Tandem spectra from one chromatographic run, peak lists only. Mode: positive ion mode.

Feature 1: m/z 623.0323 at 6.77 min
abundant (above 25% of base peak): m/z 623.0317, 540.0042, 477.9856, 558.0157
less abundant (5-25%): m/z 475.9908, 393.9636, 455.9832, 415.9665, 413.9716, 331.9443, 541.0071, 351.9512, 289.9314, 457.9799
low abundance (below 5%): m/z 373.9575, 395.9604, 287.9361, 290.9167, 291.9270, 353.9467, 269.9242, 478.9819

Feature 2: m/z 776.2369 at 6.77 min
abundant (above 25% of base peak): m/z 355.0619, 359.0219, 299.0505, 356.0620, 223.0472, 371.0939
less abundant (5-25%): m/z 429.0853, 284.9978, 357.0595, 360.0198, 300.0511, 281.0382, 372.0957, 341.0092, 225.0262, 167.0347, 297.0711, 430.0834, 149.0223, 285.9982, 73.0130, 431.0832

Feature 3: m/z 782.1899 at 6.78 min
abundant (above 25% of base peak): m/z 782.1897
less abundant (5-25%): m/z 357.0562, 355.0618, 358.0622, 223.0484, 299.0500, 301.0486, 373.0928, 779.5248, 495.2864, 284.9950, 361.0174
low abundance (below 5%): m/z 356.0660, 374.0923, 372.1020, 780.5180, 300.0461, 225.0490, 432.0809, 149.0211, 267.9879, 362.0217

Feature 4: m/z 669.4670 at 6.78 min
abundant (above 25% of base peak): m/z 669.4653
less abundant (5-25%): m/z 284.8031
low abundance (below 5%): m/z 115.0837, 283.2512, 255.1067, 622.0228, 285.8004, 394.3459, 251.1102, 429.2686, 173.1324

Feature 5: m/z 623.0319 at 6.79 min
abundant (above 25% of base peak): m/z 623.0318, 540.0045, 477.9857, 558.0153
less abundant (5-25%): m/z 475.9901, 393.9648, 455.9827, 415.9667, 413.9713, 331.9447, 541.0073, 351.9524, 289.9318, 457.9806
low abundance (below 5%): m/z 290.9169, 478.9843, 353.9474, 373.9564, 269.9241, 287.9345, 559.0181, 291.9275

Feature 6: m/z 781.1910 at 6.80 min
abundant (above 25% of base peak): m/z 781.1905
less abundant (5-25%): m/z 356.0616, 357.0611, 355.0632, 299.0528, 431.0824, 223.0479, 358.0601, 359.0195, 284.9970, 301.0454, 300.0525, 372.0934, 371.0948, 225.0438, 361.0123
low abundance (below 5%): m/z 225.0305, 281.0374, 373.0890, 167.0341, 429.0826, 430.0858

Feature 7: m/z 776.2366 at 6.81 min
abundant (above 25% of base peak): m/z 355.0624, 359.0206, 299.0513, 223.0473, 371.0928, 356.0621
less abundant (5-25%): m/z 429.0837, 284.9987, 357.0586, 430.0829, 373.0828, 225.0271, 167.0343, 300.0503, 360.0216, 297.0706, 341.0095, 773.7727, 149.0213, 372.0919, 281.0393, 361.0190

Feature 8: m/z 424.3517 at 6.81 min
abundant (above 25% of base peak): m/z 312.2211
less abundant (5-25%): m/z 352.2543, 313.2250, 424.3527, 200.0892, 114.1003
low abundance (below 5%): m/z 353.2595, 139.0897, 201.0925, 123.0138, 367.2168, 203.1094, 422.2159, 209.0629, 185.0989

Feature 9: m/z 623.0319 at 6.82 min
abundant (above 25% of base peak): m/z 623.0321, 540.0045, 477.9860, 558.0157
less abundant (5-25%): m/z 475.9897, 393.9641, 455.9831, 413.9719, 415.9667, 331.9450, 541.0077, 351.9518, 457.9803, 289.9318
low abundance (below 5%): m/z 478.9864, 269.9242, 353.9470, 373.9576, 559.0198, 395.9603, 290.9157, 329.9495

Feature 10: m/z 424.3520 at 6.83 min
abundant (above 25% of base peak): m/z 312.2217, 352.2558, 424.3528
less abundant (5-25%): m/z 313.2254, 200.0879, 353.2584
low abundance (below 5%): m/z 139.0878, 201.0919, 203.1108, 185.0975

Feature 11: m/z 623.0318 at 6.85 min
abundant (above 25% of base peak): m/z 623.0316, 540.0039, 477.9857, 558.0155
less abundant (5-25%): m/z 475.9903, 393.9640, 455.9828, 413.9711, 331.9445, 415.9667, 541.0085, 351.9519, 289.9316, 457.9784
low abundance (below 5%): m/z 353.9485, 269.9242, 291.9263, 290.9164, 395.9590, 373.9579, 287.9362

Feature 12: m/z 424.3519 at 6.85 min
abundant (above 25% of base peak): m/z 312.2217, 313.2248
less abundant (5-25%): m/z 352.2528, 424.3528, 200.0883, 353.2603
low abundance (below 5%): m/z 240.1234, 314.2276, 139.0883

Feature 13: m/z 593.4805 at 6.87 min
abundant (above 25% of base peak): m/z 493.4129, 494.4144, 420.3218
less abundant (5-25%): m/z 101.0427, 308.1902, 100.0458, 421.3207, 392.3250
low abundance (below 5%): m/z 495.4145, 381.2818, 590.4571, 591.4689, 591.4003, 123.0152, 168.0586, 109.0713, 311.1414, 382.2789, 531.4100, 422.3258, 105.0418, 295.1456

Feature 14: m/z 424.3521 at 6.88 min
abundant (above 25% of base peak): m/z 312.2216, 313.2245
less abundant (5-25%): m/z 424.3521, 352.2555, 200.0890, 353.2562
low abundance (below 5%): m/z 314.2268, 139.0875, 281.1648, 201.0913, 354.2585, 240.1248

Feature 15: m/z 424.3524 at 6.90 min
abundant (above 25% of base peak): m/z 312.2222, 352.2550
less abundant (5-25%): m/z 313.2263, 424.3519, 200.0875, 353.2581
low abundance (below 5%): m/z 314.2277, 240.1213, 201.0938, 114.0999

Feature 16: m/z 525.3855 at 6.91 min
abundant (above 25% of base peak): m/z 525.3849
low abundance (below 5%): m/z 287.2329, 190.8833, 207.0783, 522.5935, 104.0250, 116.0256, 523.5966, 507.3704, 151.0354, 322.2506, 249.1273, 288.2418, 335.1723, 195.0833, 421.3192, 181.0492, 336.2609, 523.3558, 319.2094, 452.2827

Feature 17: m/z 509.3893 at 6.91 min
abundant (above 25% of base peak): m/z 436.2983, 437.2993, 324.1693
less abundant (5-25%): m/z 365.2099, 438.2977, 325.1729, 507.3720, 116.0249
low abundance (below 5%): m/z 366.2105, 253.0791, 364.2047, 326.1692, 507.2892

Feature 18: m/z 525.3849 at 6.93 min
abundant (above 25% of base peak): m/z 525.3859
low abundance (below 5%): m/z 287.2362, 116.0265, 522.5922, 104.0216, 190.8837, 507.3740, 207.0772, 151.0357, 413.2549, 249.1307, 117.0296, 523.6042, 181.0624, 297.1232, 414.2517, 322.2405, 452.2890, 87.9913, 99.0613, 312.1671, 168.0602

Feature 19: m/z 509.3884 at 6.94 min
abundant (above 25% of base peak): m/z 436.2985, 437.3002, 324.1679
less abundant (5-25%): m/z 116.0264, 438.2996, 365.2083, 325.1699, 507.3756
low abundance (below 5%): m/z 253.0793, 364.1985, 366.2146, 326.1699, 439.2952

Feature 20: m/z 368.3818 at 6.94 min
abundant (above 25% of base peak): m/z 368.3812
less abundant (5-25%): m/z 312.3159, 130.1325, 366.3668, 256.2501, 313.3160
low abundance (below 5%): m/z 237.0923, 285.2849, 177.0704, 284.2888, 181.0594, 179.0475, 293.1255

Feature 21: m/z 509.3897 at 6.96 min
abundant (above 25% of base peak): m/z 436.2983, 437.2999
less abundant (5-25%): m/z 324.1692, 116.0257, 509.3870, 438.2967, 365.2092
low abundance (below 5%): m/z 507.3748, 325.1707, 87.9906, 253.0776, 366.2148, 364.2012, 439.3000, 326.1698

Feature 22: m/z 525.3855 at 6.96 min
abundant (above 25% of base peak): m/z 525.3856
less abundant (5-25%): m/z 116.0252
low abundance (below 5%): m/z 287.2368, 522.5959, 413.2614, 190.8836, 207.0783, 151.0333, 104.0226, 312.1685, 406.3000, 322.2394, 100.0471, 210.1093, 87.9905, 250.1478, 447.3702, 95.0553, 132.0238, 209.0637, 453.2929, 184.8687

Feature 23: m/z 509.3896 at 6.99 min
abundant (above 25% of base peak): m/z 436.2983, 116.0257, 437.3006, 509.3893
less abundant (5-25%): m/z 324.1674, 87.9909, 438.2990, 325.1713, 507.3770
low abundance (below 5%): m/z 253.0782, 117.0293

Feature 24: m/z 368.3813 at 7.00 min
abundant (above 25% of base peak): m/z 368.3820
less abundant (5-25%): m/z 312.3168, 256.2473, 130.1328, 284.2815
low abundance (below 5%): m/z 123.0143, 313.3163, 366.3616, 366.2118, 109.0738, 237.0932, 97.0344, 131.1336

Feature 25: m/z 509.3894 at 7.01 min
abundant (above 25% of base peak): m/z 436.2985, 116.0257, 437.3017, 509.3877
less abundant (5-25%): m/z 324.1694, 438.3015, 87.9906, 325.1701
low abundance (below 5%): m/z 253.0787, 117.0284, 507.3744, 287.2351

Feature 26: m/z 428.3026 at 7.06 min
abundant (above 25% of base peak): m/z 428.3025
less abundant (5-25%): m/z 356.2049, 168.0364
low abundance (below 5%): m/z 358.2050, 134.0719, 357.2123, 367.2177, 169.0418, 170.0331, 191.0863, 223.0761, 165.0306, 237.0930, 135.0737, 359.2100, 426.3180, 137.0346, 133.0421, 179.0450, 426.3588

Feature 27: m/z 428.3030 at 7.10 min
abundant (above 25% of base peak): m/z 428.3026
less abundant (5-25%): m/z 356.2066, 134.0712, 168.0366
low abundance (below 5%): m/z 357.2116, 358.2073, 359.2112, 170.0348, 316.1709, 135.0753, 318.1700, 169.0385, 367.2184

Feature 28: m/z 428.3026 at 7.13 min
abundant (above 25% of base peak): m/z 428.3031
less abundant (5-25%): m/z 134.0714, 356.2067, 168.0372
low abundance (below 5%): m/z 357.2095, 358.2045, 316.1725, 359.2133, 367.2206, 170.0327, 135.0775, 426.3019, 169.0390, 123.0160

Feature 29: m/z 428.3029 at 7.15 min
abundant (above 25% of base peak): m/z 428.3025
less abundant (5-25%): m/z 134.0716, 356.2051, 168.0357
low abundance (below 5%): m/z 357.2112, 358.2036, 170.0335, 316.1747, 359.2086, 367.2133, 135.0752, 169.0407, 123.0153, 389.2092

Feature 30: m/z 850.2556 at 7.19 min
abundant (above 25% of base peak): m/z 355.0623, 299.0515, 359.0210, 371.0933, 356.0629
less abundant (5-25%): m/z 223.0462, 284.9977, 357.0609, 429.0848, 372.0947, 360.0213, 431.0796, 341.0104, 445.1146, 446.1138, 281.0399, 361.0185, 430.0847, 300.0522, 297.0704, 373.0889, 301.0476

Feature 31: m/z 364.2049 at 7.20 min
abundant (above 25% of base peak): m/z 167.9722
less abundant (5-25%): m/z 168.9752, 364.2050, 169.9692

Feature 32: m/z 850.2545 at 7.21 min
abundant (above 25% of base peak): m/z 355.0616, 299.0495, 356.0636, 359.0204, 371.0934
less abundant (5-25%): m/z 284.9978, 429.0824, 223.0470, 357.0601, 372.0956, 300.0524, 430.0859, 360.0213, 281.0391, 445.1135, 361.0183, 297.0708, 373.0868, 225.0279, 239.0807, 446.1161, 341.0079

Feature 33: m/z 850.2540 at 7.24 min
abundant (above 25% of base peak): m/z 355.0614, 371.0929, 356.0623, 359.0206, 299.0502
less abundant (5-25%): m/z 429.0820, 357.0593, 284.9976, 223.0468, 300.0523, 430.0849, 297.0719, 372.0943, 373.0877, 341.0092, 431.0817, 360.0199, 361.0164, 445.1155, 167.0343, 301.0480, 281.0379

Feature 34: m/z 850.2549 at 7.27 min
abundant (above 25% of base peak): m/z 355.0607, 371.0934, 359.0191, 299.0506, 356.0604
less abundant (5-25%): m/z 429.0826, 223.0468, 284.9970, 357.0600, 372.0937, 373.0895, 445.1139, 360.0208, 341.0085, 300.0508, 430.0864, 281.0371, 225.0279, 297.0700, 361.0197, 431.0851, 358.0602

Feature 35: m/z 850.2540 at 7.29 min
abundant (above 25% of base peak): m/z 355.0619, 359.0197, 371.0943, 356.0619, 429.0820, 299.0507
less abundant (5-25%): m/z 284.9966, 372.0949, 357.0587, 445.1150, 223.0483, 430.0868, 360.0192, 300.0521, 225.0289, 415.0306, 431.0861, 281.0400, 341.0137, 297.0726, 266.9840, 149.0228

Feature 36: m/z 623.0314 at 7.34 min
abundant (above 25% of base peak): m/z 623.0308, 540.0042, 477.9855, 558.0152
less abundant (5-25%): m/z 393.9636, 475.9889, 455.9824, 415.9661, 413.9717, 331.9441, 541.0060, 351.9514, 289.9308, 287.9358, 353.9466, 457.9798
low abundance (below 5%): m/z 269.9247, 329.9487, 125.9660, 373.9556, 333.9424, 290.9158

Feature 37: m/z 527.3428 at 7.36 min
abundant (above 25% of base peak): m/z 527.3427
less abundant (5-25%): m/z 190.8811, 525.4451
low abundance (below 5%): m/z 270.2289, 209.0585, 457.2569, 456.2534, 123.0145, 193.0648, 415.2181, 525.2733, 179.0840, 235.1177, 524.4048, 181.0741, 238.1017, 455.2438, 237.0985, 139.0524, 197.0588, 221.0958, 279.1434

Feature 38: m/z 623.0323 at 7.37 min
abundant (above 25% of base peak): m/z 623.0315, 540.0044, 477.9853, 558.0160
less abundant (5-25%): m/z 475.9892, 393.9641, 455.9830, 415.9660, 541.0060, 331.9444, 413.9719, 351.9516, 289.9307
low abundance (below 5%): m/z 457.9777, 269.9246, 373.9553, 290.9172, 478.9871, 395.9602, 353.9467

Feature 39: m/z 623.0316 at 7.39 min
abundant (above 25% of base peak): m/z 623.0321, 540.0040, 477.9861, 558.0157
less abundant (5-25%): m/z 393.9655, 475.9888, 455.9829, 413.9703, 415.9680, 541.0087, 331.9443, 351.9530, 289.9312
low abundance (below 5%): m/z 457.9792, 353.9474, 269.9246, 287.9338, 478.9822, 125.9664, 333.9391

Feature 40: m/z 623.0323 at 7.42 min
abundant (above 25% of base peak): m/z 623.0323, 540.0036, 477.9857, 558.0144
less abundant (5-25%): m/z 475.9919, 393.9651, 455.9828, 413.9715, 331.9449, 415.9674, 541.0057, 351.9512, 289.9317, 457.9799
low abundance (below 5%): m/z 373.9581, 269.9249, 395.9590, 333.9412, 287.9350, 353.9486, 478.9863, 329.9495

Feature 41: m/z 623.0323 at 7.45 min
abundant (above 25% of base peak): m/z 623.0316, 540.0041, 477.9856, 558.0155
less abundant (5-25%): m/z 475.9892, 393.9641, 455.9836, 413.9719, 415.9656, 331.9444, 541.0073, 351.9524, 289.9320, 457.9788
low abundance (below 5%): m/z 478.9854, 395.9592, 291.9257, 269.9242, 353.9473, 290.9151, 333.9409, 329.9492

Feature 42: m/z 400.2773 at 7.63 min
abundant (above 25% of base peak): m/z 400.2760
less abundant (5-25%): m/z 181.0647, 398.2692, 398.2113
low abundance (below 5%): m/z 123.0150, 175.0137, 397.4153

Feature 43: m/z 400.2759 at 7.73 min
abundant (above 25% of base peak): m/z 400.2771
less abundant (5-25%): m/z 209.0624, 197.0652, 398.2660, 123.0150
low abundance (below 5%): m/z 343.2040, 107.0577, 181.0617, 206.0978

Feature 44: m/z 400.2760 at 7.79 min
abundant (above 25% of base peak): m/z 400.2760
less abundant (5-25%): m/z 398.2740
low abundance (below 5%): m/z 183.0430, 123.0151, 123.0556, 255.1086

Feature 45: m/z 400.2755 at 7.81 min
abundant (above 25% of base peak): m/z 400.2756
less abundant (5-25%): m/z 123.0149, 398.2640
low abundance (below 5%): m/z 127.0483

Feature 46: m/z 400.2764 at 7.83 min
abundant (above 25% of base peak): m/z 400.2769
less abundant (5-25%): m/z 121.0356
low abundance (below 5%): m/z 197.0594, 343.2060

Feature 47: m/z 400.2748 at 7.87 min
abundant (above 25% of base peak): m/z 400.2752
low abundance (below 5%): m/z 123.0138, 267.1109

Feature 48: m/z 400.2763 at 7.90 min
abundant (above 25% of base peak): m/z 400.2758
less abundant (5-25%): m/z 197.0587, 209.0593, 109.0748, 398.2780
low abundance (below 5%): m/z 137.0345

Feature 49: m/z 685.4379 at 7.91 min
abundant (above 25% of base peak): m/z 685.4373
low abundance (below 5%): m/z 311.2832

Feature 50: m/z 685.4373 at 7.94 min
abundant (above 25% of base peak): m/z 685.4373

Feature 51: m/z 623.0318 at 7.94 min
abundant (above 25% of base peak): m/z 623.0323, 540.0030, 553.3211, 477.9868, 558.0154
less abundant (5-25%): m/z 475.9899, 393.9655, 554.3259, 455.9836, 541.0111, 413.9731, 415.9688, 331.9454, 351.9521
low abundance (below 5%): m/z 353.9499, 289.9316, 457.9806, 287.9369

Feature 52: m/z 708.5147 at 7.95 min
abundant (above 25% of base peak): m/z 551.3271, 495.2623, 607.3899, 663.4555, 608.3979, 664.4632, 552.3296
less abundant (5-25%): m/z 496.2662, 439.1987, 609.4002, 665.4568, 553.3340, 440.2030, 708.5046
low abundance (below 5%): m/z 497.2682, 363.1621, 705.5278, 706.5184, 251.1085, 193.0633, 197.0673, 209.0610

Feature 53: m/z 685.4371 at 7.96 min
abundant (above 25% of base peak): m/z 685.4370

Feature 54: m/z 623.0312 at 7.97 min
abundant (above 25% of base peak): m/z 623.0330, 540.0032, 477.9860, 558.0135
less abundant (5-25%): m/z 475.9886, 393.9631, 455.9879, 413.9724, 553.3201, 415.9676, 331.9446, 351.9493, 541.0071, 289.9305, 554.3217, 395.9619, 621.5056
low abundance (below 5%): m/z 287.9373, 269.9248, 457.9777, 373.9609, 309.9390

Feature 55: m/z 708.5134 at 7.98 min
abundant (above 25% of base peak): m/z 607.3908, 551.3268, 495.2629, 663.4550, 664.4579, 608.3965, 552.3295, 496.2681
less abundant (5-25%): m/z 439.2012, 609.3989, 665.4634, 553.3304
low abundance (below 5%): m/z 497.2715, 687.4812, 123.0140, 610.3984, 237.0935, 440.2076, 307.1436, 708.5168

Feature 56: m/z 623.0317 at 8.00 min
abundant (above 25% of base peak): m/z 623.0317, 540.0039, 477.9862
less abundant (5-25%): m/z 558.0126, 475.9893, 393.9652, 455.9821, 415.9653, 413.9679, 541.0076, 621.5007, 373.9581, 331.9448, 351.9546, 478.9844
low abundance (below 5%): m/z 289.9322, 353.9472, 311.9375, 287.9372, 559.0239, 269.9242

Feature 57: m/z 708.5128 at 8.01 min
abundant (above 25% of base peak): m/z 551.3280, 495.2638, 607.3918, 663.4533, 608.3950, 496.2663, 664.4586, 552.3280
less abundant (5-25%): m/z 609.3963, 439.2016, 665.4628, 553.3348, 497.2718
low abundance (below 5%): m/z 666.4724, 687.4737, 383.1391, 440.1999, 688.4832

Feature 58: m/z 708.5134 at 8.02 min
abundant (above 25% of base peak): m/z 551.3275, 495.2632, 607.3898, 663.4551, 552.3304, 608.3945, 664.4570, 496.2675
less abundant (5-25%): m/z 439.1976, 553.3304, 665.4612, 497.2675, 609.4009
low abundance (below 5%): m/z 440.2033, 687.4752, 383.1314, 441.2022

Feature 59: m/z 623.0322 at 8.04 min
abundant (above 25% of base peak): m/z 623.0324, 540.0040, 477.9867
less abundant (5-25%): m/z 558.0162, 393.9631, 475.9891, 455.9818, 415.9651, 413.9720, 331.9445, 541.0019, 457.9761, 351.9523, 395.9593, 621.5049
low abundance (below 5%): m/z 289.9286, 373.9539, 290.9146, 478.9812, 353.9481

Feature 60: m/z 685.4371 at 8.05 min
abundant (above 25% of base peak): m/z 685.4364

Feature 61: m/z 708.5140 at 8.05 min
abundant (above 25% of base peak): m/z 551.3276, 607.3902, 495.2623, 663.4527, 608.3936, 664.4583, 552.3286, 496.2665
less abundant (5-25%): m/z 439.1998, 665.4582, 609.3977, 497.2741, 687.4693, 553.3333
low abundance (below 5%): m/z 440.2015, 383.1340, 705.5044

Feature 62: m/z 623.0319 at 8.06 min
abundant (above 25% of base peak): m/z 623.0316, 540.0042, 477.9850, 558.0160
less abundant (5-25%): m/z 475.9894, 393.9631, 455.9811, 413.9697, 415.9644, 331.9416, 541.0078, 351.9541, 289.9322, 621.5028, 395.9586
low abundance (below 5%): m/z 457.9779, 269.9246, 353.9479

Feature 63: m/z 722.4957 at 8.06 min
abundant (above 25% of base peak): m/z 685.4365, 686.4401
less abundant (5-25%): m/z 495.2630, 551.3270, 607.3903, 663.4544
low abundance (below 5%): m/z 552.3293, 608.3948, 496.2644, 664.4580

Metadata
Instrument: impact HD
Sample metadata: run type: pooled QC
Data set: Moorena bouillonii extracts
Tags: Cyanobacterium, Moorena bouillonii
